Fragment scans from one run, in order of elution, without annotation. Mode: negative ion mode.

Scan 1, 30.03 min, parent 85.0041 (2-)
strong (>30%): 85.004
medium (5-30%): 57.993
weak (<5%): 87.423 62.150 76.458 63.857 60.215 66.247 57.555 56.592 60.939

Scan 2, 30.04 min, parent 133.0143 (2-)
strong (>30%): 115.004 133.014 71.013
medium (5-30%): 72.993 89.024

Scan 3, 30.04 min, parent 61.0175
strong (>30%): 61.018
medium (5-30%): 60.988
weak (<5%): 60.993

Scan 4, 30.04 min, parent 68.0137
strong (>30%): 68.014 50.003
weak (<5%): 65.998

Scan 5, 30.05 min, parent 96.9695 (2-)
strong (>30%): 78.959
medium (5-30%): 96.970

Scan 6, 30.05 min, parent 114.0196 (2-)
strong (>30%): 96.009
medium (5-30%): 72.993 52.019 114.020

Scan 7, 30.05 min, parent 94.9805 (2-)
strong (>30%): 76.970 94.981

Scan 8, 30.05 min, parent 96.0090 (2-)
strong (>30%): 96.009 77.969
medium (5-30%): 52.019 68.014
weak (<5%): 78.959 82.027 63.673 92.312 81.413 62.627 84.021 65.001 66.583 63.662

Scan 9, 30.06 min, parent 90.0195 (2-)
strong (>30%): 90.019
medium (5-30%): 96.111 65.784 66.085 70.159 84.227 55.375 78.292 73.334 68.511

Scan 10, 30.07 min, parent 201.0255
strong (>30%): 59.013
medium (5-30%): 157.036 201.026

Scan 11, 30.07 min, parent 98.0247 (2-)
strong (>30%): 98.025
weak (<5%): 66.153 63.972 71.014 93.313 83.336 107.010 53.965 87.374 61.231 53.385 56.179

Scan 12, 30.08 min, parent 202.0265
strong (>30%): 59.013
medium (5-30%): 60.017 202.027 158.036

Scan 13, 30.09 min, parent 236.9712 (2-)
strong (>30%): 194.982
medium (5-30%): 59.013 176.971

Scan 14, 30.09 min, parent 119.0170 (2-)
strong (>30%): 119.017 76.970
medium (5-30%): 94.981
weak (<5%): 75.008 101.006 60.975 73.029 137.027

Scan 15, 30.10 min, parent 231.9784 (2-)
strong (>30%): 59.013
medium (5-30%): 187.989

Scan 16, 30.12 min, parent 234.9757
strong (>30%): 59.013
medium (5-30%): 131.973 175.963

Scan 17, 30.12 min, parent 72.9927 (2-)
strong (>30%): 72.993
weak (<5%): 60.441 56.969 52.823 65.330 58.996 51.124

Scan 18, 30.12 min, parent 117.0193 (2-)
strong (>30%): 73.029
medium (5-30%): 117.019 99.009

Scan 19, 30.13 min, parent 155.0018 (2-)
strong (>30%): 172.958 72.993
medium (5-30%): 59.013 113.061 120.681 116.746 107.952 156.592 93.608 123.775 51.830 61.857 84.129 83.613 51.594 68.516 51.773 63.694

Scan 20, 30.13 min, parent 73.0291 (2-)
strong (>30%): 73.029
weak (<5%): 69.580 68.352 58.007 52.952 53.375 63.134

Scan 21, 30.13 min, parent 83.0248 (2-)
strong (>30%): 83.025
medium (5-30%): 65.014
weak (<5%): 54.181 55.951 64.006 56.657

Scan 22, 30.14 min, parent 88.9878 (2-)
strong (>30%): 59.013
medium (5-30%): 60.993 88.988

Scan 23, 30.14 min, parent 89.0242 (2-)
strong (>30%): 59.013 89.024 60.993
medium (5-30%): 78.759
weak (<5%): 50.205 77.993 84.662 62.406 82.821 63.497 52.341 53.734 51.099

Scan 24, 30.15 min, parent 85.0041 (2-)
strong (>30%): 85.004
medium (5-30%): 57.993
weak (<5%): 94.782 70.774 67.664 97.914 99.471 70.186 94.969 61.144 51.971 65.134

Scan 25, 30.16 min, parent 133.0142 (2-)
strong (>30%): 115.004 133.014 71.013
medium (5-30%): 72.993 89.024

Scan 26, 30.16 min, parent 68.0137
strong (>30%): 68.014 50.003
weak (<5%): 65.998

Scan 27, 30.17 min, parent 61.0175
strong (>30%): 61.018
medium (5-30%): 60.988
weak (<5%): 60.993

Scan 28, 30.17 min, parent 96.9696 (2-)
strong (>30%): 78.959
medium (5-30%): 96.970

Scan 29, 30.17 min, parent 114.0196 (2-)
strong (>30%): 96.009
medium (5-30%): 72.993 114.020 52.018
weak (<5%): 72.009

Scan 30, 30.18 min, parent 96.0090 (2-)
strong (>30%): 96.009 77.969 52.019
medium (5-30%): 68.014 78.959 78.619 92.883 76.943
weak (<5%): 81.663 77.734 65.238 86.611 67.152 63.575 77.737 51.789 60.100 67.058 52.418 56.140 57.424

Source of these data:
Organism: Mus musculus
Acquired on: Thermo Exactive Plus Orbitrap
Run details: genotype: wild type; time: 9 h; method: HILIC, negative mode; treatment: cystine starvation plus LPS; material: bone marrow-derived macrophages; chromatography: HILIC; XBridge BEH Amide (150 x 2.1mm, 2.5um)
Dataset: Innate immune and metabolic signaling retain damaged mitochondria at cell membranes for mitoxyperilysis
